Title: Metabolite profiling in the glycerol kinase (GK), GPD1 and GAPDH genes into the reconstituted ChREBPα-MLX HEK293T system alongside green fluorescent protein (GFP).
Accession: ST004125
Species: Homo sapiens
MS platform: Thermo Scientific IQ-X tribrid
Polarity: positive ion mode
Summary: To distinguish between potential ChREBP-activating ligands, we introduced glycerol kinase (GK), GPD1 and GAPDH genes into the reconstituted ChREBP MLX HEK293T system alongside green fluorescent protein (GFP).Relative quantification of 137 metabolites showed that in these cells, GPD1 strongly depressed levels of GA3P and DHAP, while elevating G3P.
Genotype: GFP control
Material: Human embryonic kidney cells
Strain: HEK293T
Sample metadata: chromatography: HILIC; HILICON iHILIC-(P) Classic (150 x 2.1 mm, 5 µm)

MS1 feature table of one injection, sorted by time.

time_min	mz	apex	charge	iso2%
1.54	300.127	8.9e4	-	-
1.54	282.135	8.9e4	-	-
1.54	339.143	8.8e4	-	-
1.54	310.165	8.3e4	-	-
1.54	315.144	8.1e4	-	-
1.54	170.089	7.9e4	-	-
1.54	281.101	7.9e4	-	-
1.54	316.122	7.3e4	-	-
1.54	245.139	7.2e4	-	-
1.54	376.197	7.0e4	-	-
1.54	240.131	6.0e4	-	-
1.57	748.528	6.6e5	1	-
1.57	768.553	5.8e5	1	-
1.57	194.118	4.7e5	-	-
1.57	752.558	4.5e5	1	-
1.57	790.539	3.9e5	1	-
1.57	184.061	3.8e5	-	-
1.57	740.523	3.7e5	-	-
1.57	792.554	3.5e5	1	-
1.57	583.256	3.4e5	-	-
1.57	764.523	3.2e5	-	-
1.57	776.559	3.0e5	1	-
1.57	271.118	2.1e5	-	-
1.57	554.260	2.1e5	-	-
1.57	214.090	2.1e5	-	-
1.57	208.133	1.7e5	-	-
1.57	288.145	1.6e5	-	-
1.57	778.574	1.6e5	-	-
1.57	318.155	1.4e5	-	-
1.57	274.129	1.3e5	-	-
1.57	275.149	7.2e4	-	-
1.59	716.523	6.9e5	1	-
1.59	245.186	6.0e5	-	-
1.59	225.112	4.7e5	1	-
1.59	171.102	4.5e5	-	-
1.59	690.507	3.2e5	-	-
1.59	742.538	2.6e5	1	-
1.59	584.262	2.4e5	-	-
1.59	217.107	2.1e5	-	-
1.59	728.559	1.8e5	-	-
